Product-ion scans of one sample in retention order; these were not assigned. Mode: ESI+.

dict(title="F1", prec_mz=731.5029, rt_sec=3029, productMz=[48.9258, 125.0007, 146.9816, 184.0746, 185.0823, 186.0867, 211.2057, 378.3253, 496.3539, 524.4870, 545.4207, 545.4646, 663.4341, 665.5634, 686.4423, 687.4419, 688.4332, 688.4532, 688.4715, 728.5245, 729.4619, 729.5317, 729.9627, 731.5066], ab=[3, 4, 7, 100, 4, 3, 3, 11, 3, 3, 2, 2, 3, 2, 8, 8, 3, 3, 6, 15, 4, 6, 4, 5])

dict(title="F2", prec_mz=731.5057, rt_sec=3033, productMz=[98.9856, 104.1029, 125.0010, 146.9831, 166.0623, 183.0759, 184.0738, 185.0746, 230.1567, 239.2368, 240.2451, 378.3372, 409.3491, 495.2745, 523.4591, 524.4512, 527.1748, 535.3825, 546.4652, 551.3228, 607.3820, 663.4428, 664.4424, 670.4607, 685.4294, 686.4412, 687.4468, 688.4470, 706.5389, 706.9355, 727.4291, 727.5300, 728.5240, 729.5065, 729.9722, 731.4990], ab=[7, 4, 10, 11, 8, 4, 100, 9, 5, 3, 4, 3, 4, 3, 6, 3, 4, 4, 5, 4, 5, 3, 5, 3, 5, 31, 21, 4, 3, 5, 3, 3, 19, 11, 7, 8])

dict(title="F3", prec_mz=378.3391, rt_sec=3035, productMz=[222.9059, 376.2299, 376.2939], ab=[45, 100, 56])

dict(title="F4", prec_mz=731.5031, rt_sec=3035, productMz=[121.1163, 124.9947, 135.0614, 146.9868, 184.0734, 185.0724, 240.2412, 273.2031, 441.2492, 496.3424, 523.4725, 524.4701, 545.4602, 546.4581, 551.3035, 607.3823, 608.3973, 663.4481, 664.4755, 667.8443, 669.4427, 685.4169, 686.4338, 687.4372, 688.4516, 689.4175, 728.5154, 728.8696, 729.4742, 729.5135, 729.6808, 729.9612], ab=[4, 3, 5, 9, 100, 8, 3, 4, 4, 3, 6, 7, 4, 3, 3, 6, 3, 5, 3, 3, 4, 5, 25, 11, 5, 4, 21, 4, 10, 10, 5, 6])

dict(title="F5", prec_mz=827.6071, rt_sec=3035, productMz=[143.1239, 146.9830, 149.1212, 161.1043, 162.1045, 164.1422, 164.9938, 165.1494, 172.1059, 377.2450, 441.2974, 551.5151, 552.5079, 615.4350, 647.4851, 697.5385, 729.5308, 756.5557, 757.5483, 810.5922, 824.4855, 824.5385, 825.0466, 825.3652, 825.5672, 825.9575], ab=[5, 23, 4, 12, 8, 100, 4, 16, 6, 5, 3, 5, 3, 5, 6, 4, 4, 9, 4, 4, 4, 12, 7, 4, 5, 7])

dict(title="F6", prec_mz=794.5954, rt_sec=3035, productMz=[121.0836, 130.1650, 135.1047, 136.1111, 137.1133, 146.9798, 167.9762, 184.0714, 375.2114, 523.4882, 546.5159, 551.5104, 611.4525, 653.5593, 669.4655, 729.5199, 756.5682, 790.4938, 791.0342, 791.5204, 792.6062, 792.6937], ab=[11, 8, 7, 100, 6, 18, 10, 26, 6, 7, 9, 5, 6, 5, 8, 9, 10, 7, 8, 7, 8, 11])

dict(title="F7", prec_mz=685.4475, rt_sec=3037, productMz=[681.1831, 683.2380], ab=[44, 100])

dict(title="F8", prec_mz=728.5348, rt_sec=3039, productMz=[89.8728, 105.0647, 129.0606, 145.1038, 146.9815, 184.0723, 280.2760, 361.2675, 362.2708, 363.2906, 365.2527, 375.2282, 375.2710, 413.2144, 419.2377, 497.2880, 523.4835, 545.4513, 663.4706, 664.4893, 685.4319, 685.7573, 686.4399, 686.6234, 687.4339, 687.8157, 688.4299, 688.9216, 703.4383, 724.5457, 724.9896, 726.5092, 726.5519], ab=[3, 2, 3, 2, 8, 23, 2, 5, 3, 2, 2, 5, 3, 2, 3, 3, 2, 5, 4, 2, 100, 2, 63, 2, 14, 2, 4, 2, 2, 3, 4, 3, 3])

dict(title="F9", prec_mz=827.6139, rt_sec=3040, productMz=[136.1044, 149.1273, 159.7995, 161.1055, 162.1043, 163.1048, 164.1446, 165.1483, 184.0733, 573.4938, 574.4827, 625.5065, 647.5078, 649.5059, 697.5062, 742.5691, 756.5331, 757.5408, 762.5083, 773.5071, 785.3210, 823.5610, 823.6541, 824.5150, 824.5281, 824.5546, 824.6083, 825.0670, 825.5370, 825.5998, 827.6078], ab=[4, 4, 6, 8, 4, 4, 100, 9, 6, 8, 7, 4, 6, 4, 5, 6, 14, 4, 4, 4, 5, 5, 4, 7, 6, 14, 7, 5, 9, 5, 6])

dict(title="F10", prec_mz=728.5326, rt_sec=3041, productMz=[135.1194, 146.9797, 184.0743, 239.2402, 266.2925, 361.2630, 363.2968, 364.2581, 365.2509, 375.2321, 486.2968, 495.2687, 496.2697, 523.4686, 545.4415, 551.3338, 568.6868, 583.4968, 584.5125, 598.7673, 663.4457, 669.4607, 670.4444, 685.4318, 686.0439, 686.4349, 686.6631, 687.2465, 687.4385, 688.4364, 689.4642, 724.5126, 724.5596, 725.5248, 726.5269, 728.5219], ab=[2, 9, 5, 2, 2, 3, 3, 5, 3, 6, 3, 2, 2, 4, 4, 4, 3, 4, 5, 3, 4, 3, 3, 100, 2, 45, 3, 2, 15, 3, 3, 3, 3, 3, 3, 18])

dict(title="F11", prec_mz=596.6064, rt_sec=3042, productMz=[283.2618, 283.3269, 284.2616, 311.3000, 312.3266, 313.3348, 330.3457, 340.3524, 341.3624, 342.3522, 358.3770], ab=[100, 12, 33, 46, 56, 17, 12, 84, 24, 14, 11])

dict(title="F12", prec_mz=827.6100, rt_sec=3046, productMz=[134.0993, 146.9846, 161.1069, 162.1097, 163.1136, 164.1427, 165.1431, 506.3228, 552.5089, 573.4761, 574.4734, 577.4896, 625.4771, 647.4851, 647.5400, 649.5015, 697.4677, 699.4557, 737.9683, 756.5416, 756.6564, 757.5302, 786.3234, 823.5370, 823.6620, 824.5257, 825.0225, 825.5646, 825.6288, 826.0833], ab=[7, 16, 16, 11, 10, 100, 11, 5, 6, 11, 5, 5, 7, 7, 6, 8, 5, 6, 7, 18, 6, 10, 5, 12, 7, 22, 7, 15, 11, 6])

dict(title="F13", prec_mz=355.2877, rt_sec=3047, productMz=[106.0901, 142.0222, 223.9032, 240.9218, 338.3450, 340.3615], ab=[36, 32, 26, 42, 100, 37])

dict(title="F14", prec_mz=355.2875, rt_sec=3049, productMz=[129.0752, 338.3387, 338.8707, 353.2833], ab=[40, 100, 53, 70])

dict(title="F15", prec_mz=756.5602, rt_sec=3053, productMz=[95.0860, 146.9835, 147.9883, 184.0698, 237.2207, 239.2424, 240.2470, 265.2552, 321.2354, 339.2928, 441.2498, 478.3284, 495.2642, 551.4954, 552.4977, 573.4762, 573.4945, 574.4894, 685.4235, 687.5733, 697.4684, 698.4771, 753.5309, 753.5771, 754.5389, 756.5512], ab=[8, 56, 6, 7, 3, 16, 5, 5, 4, 9, 6, 4, 6, 27, 6, 13, 17, 14, 4, 9, 11, 6, 9, 4, 17, 100])

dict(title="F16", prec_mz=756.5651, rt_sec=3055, productMz=[109.1056, 125.1406, 135.1121, 146.9819, 147.9836, 150.1269, 152.1503, 164.9910, 184.0705, 239.2433, 364.2477, 390.2905, 415.2153, 419.2618, 441.2312, 441.2975, 442.2429, 478.3276, 549.4980, 550.5078, 551.5033, 552.4957, 571.4766, 573.4778, 574.4883, 575.5047, 685.4356, 686.4523, 689.0065, 697.4634, 697.4999, 752.5605, 753.5399, 753.9987, 754.4159, 754.5403], ab=[3, 3, 3, 100, 4, 3, 6, 5, 9, 5, 4, 3, 3, 4, 4, 4, 3, 4, 8, 4, 30, 11, 6, 21, 16, 6, 6, 11, 3, 13, 7, 4, 7, 4, 5, 17])

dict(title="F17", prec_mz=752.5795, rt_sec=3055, productMz=[146.9805, 231.1620, 315.8549, 365.2605, 390.2720, 441.2243, 495.2585, 501.3535, 549.5220, 551.5032, 552.5045, 571.4622, 573.4964, 574.4866, 574.5330, 609.5413, 685.4385, 686.4363, 687.4368, 697.4470, 697.4831, 748.4844, 749.5370, 750.5629], ab=[100, 15, 16, 8, 17, 17, 20, 9, 13, 28, 18, 13, 15, 17, 9, 13, 38, 21, 9, 12, 18, 9, 12, 9])

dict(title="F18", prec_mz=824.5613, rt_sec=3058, productMz=[146.9888, 149.1270, 161.1075, 163.1340, 164.1451, 165.1078, 165.1433, 184.0680, 549.4829, 551.4844, 551.5212, 552.5358, 574.4930, 606.3812, 663.4522, 685.4219, 697.4644, 697.5085, 698.4522, 756.5676, 757.5651, 758.5271, 788.3388, 822.5749, 824.5562], ab=[5, 5, 19, 6, 100, 6, 7, 6, 4, 5, 4, 4, 6, 6, 4, 7, 6, 9, 4, 12, 8, 5, 6, 4, 16])

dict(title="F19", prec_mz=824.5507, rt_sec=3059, productMz=[121.1007, 135.1060, 146.9736, 161.1077, 162.1101, 164.1421, 165.1476, 166.1424, 184.0667, 397.9157, 500.2941, 572.5215, 573.4883, 697.4528, 697.4878, 698.4615, 699.4761, 754.5311, 755.5082, 756.5389, 757.5263, 758.5322, 762.4760, 820.6394, 821.5921, 822.0056, 822.4860, 824.5408], ab=[6, 5, 10, 28, 5, 100, 14, 6, 5, 7, 5, 4, 10, 8, 10, 4, 8, 7, 4, 19, 9, 4, 7, 8, 7, 5, 5, 26])

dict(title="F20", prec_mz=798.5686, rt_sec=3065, productMz=[121.0860, 133.0704, 136.1131, 137.1115, 146.9850, 184.0782, 296.8343, 573.4035, 728.5393, 794.5612, 795.5504, 795.6045, 796.5126, 796.5554, 796.6426], ab=[8, 7, 100, 6, 5, 10, 10, 6, 7, 17, 13, 9, 13, 10, 6])

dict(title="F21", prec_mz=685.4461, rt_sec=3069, productMz=[99.0820, 433.2849, 615.5517, 638.2052, 683.2727, 683.4467, 683.6295, 685.4362], ab=[1, 1, 1, 1, 1, 1, 1, 100])

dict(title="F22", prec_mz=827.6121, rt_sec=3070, productMz=[149.1215, 161.1057, 164.1447, 184.0755, 325.2118, 402.3156, 443.2890, 552.5121, 626.5284, 697.4528, 697.5071, 742.5651, 756.5435, 757.5396, 758.5718, 824.0295, 824.5305, 824.6092, 825.0435, 825.5344, 825.6429, 825.7513, 826.0812], ab=[6, 18, 100, 7, 3, 5, 5, 3, 3, 5, 4, 10, 9, 4, 6, 5, 12, 5, 5, 9, 10, 4, 3])

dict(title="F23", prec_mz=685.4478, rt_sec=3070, productMz=[383.3131, 515.4002, 627.5351, 674.8148, 683.2524, 683.4461], ab=[100, 53, 60, 55, 77, 52])

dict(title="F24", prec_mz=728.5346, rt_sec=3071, productMz=[146.9852, 184.0714, 279.2762, 362.2840, 364.2550, 495.2557, 545.4565, 551.3337, 607.3849, 664.4368, 669.4483, 682.6905, 685.4359, 685.5660, 685.7617, 686.4424, 686.6851, 686.8366, 687.4356, 687.7722, 688.4595, 724.5239, 724.5682, 725.5334, 726.5372, 728.5251], ab=[3, 11, 3, 3, 2, 2, 3, 3, 3, 2, 2, 2, 100, 3, 3, 71, 2, 3, 22, 3, 4, 3, 4, 8, 3, 16])

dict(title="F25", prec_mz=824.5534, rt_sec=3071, productMz=[134.0905, 146.9783, 161.1050, 162.1089, 163.1270, 164.1438, 165.1464, 166.2039, 184.0641, 185.0743, 573.4841, 574.4949, 697.5214, 698.4854, 756.5334, 757.5472, 820.6241, 821.6041, 822.5076], ab=[5, 11, 14, 7, 6, 100, 10, 5, 9, 8, 7, 8, 4, 7, 13, 16, 5, 4, 10])

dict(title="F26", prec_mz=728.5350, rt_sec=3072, productMz=[121.1052, 146.9831, 172.1395, 184.0749, 185.0767, 279.2763, 361.2771, 397.3389, 523.4771, 524.4800, 545.4461, 663.4499, 669.4124, 684.4280, 685.4338, 685.5494, 686.2028, 686.4326, 686.6440, 687.4364, 688.4502, 703.4279, 724.4985, 725.5449, 726.5375, 726.6315, 728.5265], ab=[3, 5, 3, 7, 4, 4, 6, 2, 4, 2, 3, 4, 3, 3, 100, 6, 3, 58, 2, 14, 6, 4, 7, 5, 5, 2, 9])

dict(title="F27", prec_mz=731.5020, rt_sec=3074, productMz=[124.9994, 131.9923, 146.9795, 184.0739, 185.0727, 239.2394, 495.2631, 496.2959, 525.2720, 545.4619, 551.3090, 663.4448, 664.4644, 665.1300, 666.5649, 686.4360, 686.7720, 687.4353, 687.5589, 688.4543, 727.4698, 727.5592, 728.5229, 729.5255], ab=[4, 5, 15, 100, 4, 6, 3, 6, 4, 5, 5, 4, 4, 6, 3, 27, 7, 17, 5, 4, 5, 4, 13, 9])

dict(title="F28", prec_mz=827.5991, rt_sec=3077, productMz=[135.1066, 146.9779, 149.1202, 161.1132, 162.1232, 164.1438, 165.1451, 247.1233, 399.2384, 433.3073, 552.5049, 574.4891, 739.5441, 756.5427, 757.5716, 758.5409, 823.6843, 824.0697, 824.5593, 824.6376, 825.0517, 825.5781, 825.6331], ab=[7, 9, 5, 10, 10, 100, 9, 9, 7, 5, 6, 6, 7, 10, 11, 5, 5, 11, 14, 13, 13, 10, 7])

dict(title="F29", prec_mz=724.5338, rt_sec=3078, productMz=[146.9777, 150.1194, 164.0064, 203.1824, 361.2787, 363.2838, 364.2597, 495.2624, 523.4584, 551.3400, 552.3204, 561.5192, 663.4704, 665.4376, 665.4845, 684.4851, 685.2806, 685.4394, 686.4412, 686.8108, 687.4487, 704.4387, 720.5231, 721.4890, 721.5553, 722.4818, 722.9760, 724.5262], ab=[6, 3, 2, 2, 6, 3, 4, 6, 5, 3, 4, 2, 4, 3, 2, 2, 2, 100, 51, 3, 10, 2, 2, 3, 2, 12, 5, 9])

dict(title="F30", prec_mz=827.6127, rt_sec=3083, productMz=[146.9794, 161.1055, 162.1055, 164.1420, 165.1452, 543.4006, 551.4811, 552.4940, 573.3830, 574.4824, 647.5270, 697.4446, 698.4920, 756.5550, 757.5363, 758.5074, 762.5121, 824.5567, 824.6393, 825.0721, 825.5727], ab=[9, 10, 5, 100, 21, 7, 4, 6, 4, 9, 9, 5, 5, 14, 8, 4, 7, 9, 11, 4, 12])

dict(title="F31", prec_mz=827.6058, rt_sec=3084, productMz=[146.9835, 149.1101, 161.1080, 162.1097, 164.1425, 165.1455, 184.0762, 190.1690, 375.1045, 515.3701, 573.4909, 649.5325, 697.4874, 698.5170, 756.5459, 757.5427, 783.5717, 786.3487, 824.5522, 824.6447, 825.0236, 825.5531, 825.6207], ab=[12, 5, 19, 7, 100, 17, 13, 8, 8, 5, 7, 5, 15, 8, 10, 6, 5, 7, 8, 7, 9, 13, 12])

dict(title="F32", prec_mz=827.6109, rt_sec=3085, productMz=[46.0663, 109.0429, 146.9810, 149.1163, 150.1332, 161.1080, 164.1443, 165.1475, 167.1250, 184.0641, 490.8405, 697.4650, 728.4838, 756.5530, 757.5485, 762.0420, 762.5377, 771.5853, 785.2845, 824.5427, 825.0577, 825.5373, 825.5727, 825.6326, 825.7040, 827.6125], ab=[7, 7, 8, 5, 7, 16, 100, 29, 6, 11, 7, 7, 11, 18, 8, 6, 8, 8, 5, 12, 16, 12, 14, 11, 5, 9])

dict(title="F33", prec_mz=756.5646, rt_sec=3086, productMz=[94.0637, 95.0848, 111.1191, 123.1221, 146.9823, 147.9866, 165.0006, 184.0726, 207.1090, 239.2364, 419.2511, 441.2304, 489.2999, 549.4947, 550.4678, 551.5064, 552.3245, 552.5055, 553.4894, 571.4614, 573.4890, 574.4950, 575.4953, 685.4189, 685.4669, 686.4462, 688.5321, 697.4834, 698.4694, 699.4737, 737.3264, 753.3793, 753.5994, 754.4308, 754.5367, 756.5565], ab=[4, 12, 6, 4, 94, 10, 11, 32, 6, 9, 4, 10, 6, 11, 7, 32, 5, 18, 7, 7, 29, 24, 7, 9, 9, 7, 4, 20, 7, 5, 6, 5, 6, 4, 19, 100])

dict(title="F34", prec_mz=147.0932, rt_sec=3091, productMz=[83.0652, 102.9782, 103.9572, 104.9577, 105.9534, 106.9067, 108.9039, 120.0802, 121.0869, 121.9671, 122.0931, 123.9625, 124.9663, 131.9636, 133.9612, 134.0969, 135.1041, 147.0908], ab=[4, 4, 11, 6, 16, 4, 2, 13, 5, 16, 3, 16, 3, 15, 9, 27, 100, 18])

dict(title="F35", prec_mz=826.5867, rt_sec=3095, productMz=[146.9801, 149.1219, 161.1113, 163.9447, 164.1438, 165.1482, 184.0827, 489.2418, 551.4944, 552.5142, 573.5045, 574.4612, 574.4987, 647.4834, 697.4331, 697.4757, 756.5502, 757.5646, 785.3277, 787.3306, 823.5016, 823.5541, 823.7690, 824.5305, 824.6407, 824.6885, 825.0473], ab=[22, 6, 18, 8, 100, 8, 11, 6, 10, 7, 8, 13, 5, 10, 9, 6, 14, 10, 6, 9, 7, 20, 6, 30, 7, 7, 7])

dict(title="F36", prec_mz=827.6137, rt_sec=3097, productMz=[135.1026, 149.1136, 161.1095, 164.0114, 164.1426, 165.1435, 441.2277, 552.4951, 563.4048, 574.4713, 649.5184, 697.4512, 697.4950, 756.5648, 757.5310, 782.6954, 786.3157, 799.1977, 823.7181, 824.5390, 825.0369, 825.5529, 825.6095], ab=[5, 5, 16, 7, 100, 11, 9, 6, 7, 13, 5, 5, 7, 8, 13, 6, 5, 7, 5, 14, 6, 17, 7])

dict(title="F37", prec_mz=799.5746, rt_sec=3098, productMz=[134.0960, 135.9410, 136.0761, 136.1140, 137.1135, 138.0945, 146.9836, 184.0707, 796.5247, 796.6019, 796.6706, 797.0746, 797.4919, 797.5411, 797.6118, 797.6619], ab=[6, 8, 7, 100, 35, 8, 7, 7, 9, 5, 9, 9, 6, 7, 18, 9])

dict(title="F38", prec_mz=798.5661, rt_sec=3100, productMz=[107.0678, 118.9771, 133.0724, 136.1122, 137.1115, 146.9869, 183.1830, 184.0783, 561.4370, 728.5116, 728.5886, 746.4170, 757.4924, 794.5954, 795.7147, 796.5311, 796.5981, 798.5767], ab=[7, 8, 6, 100, 12, 6, 9, 6, 7, 16, 10, 10, 8, 5, 10, 15, 15, 8])

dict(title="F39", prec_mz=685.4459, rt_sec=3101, productMz=[383.3256, 409.3224, 431.3341, 475.2882, 565.1810, 570.8469, 641.2135, 682.5566, 683.2441, 683.4769, 683.5727, 683.9034], ab=[48, 25, 25, 36, 26, 24, 36, 52, 100, 43, 26, 35])

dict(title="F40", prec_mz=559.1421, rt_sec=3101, productMz=[167.8521, 312.8670, 557.3823], ab=[100, 82, 77])

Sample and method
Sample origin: Homo sapiens
Acquired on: maXis
Study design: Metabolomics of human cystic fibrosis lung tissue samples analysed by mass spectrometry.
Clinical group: cystic fibrosis
Material: lung tissue
Method: maXis instrument
Title: CysticFibrosis LungTissue
Keywords: Cysticn Fibrosis, lung
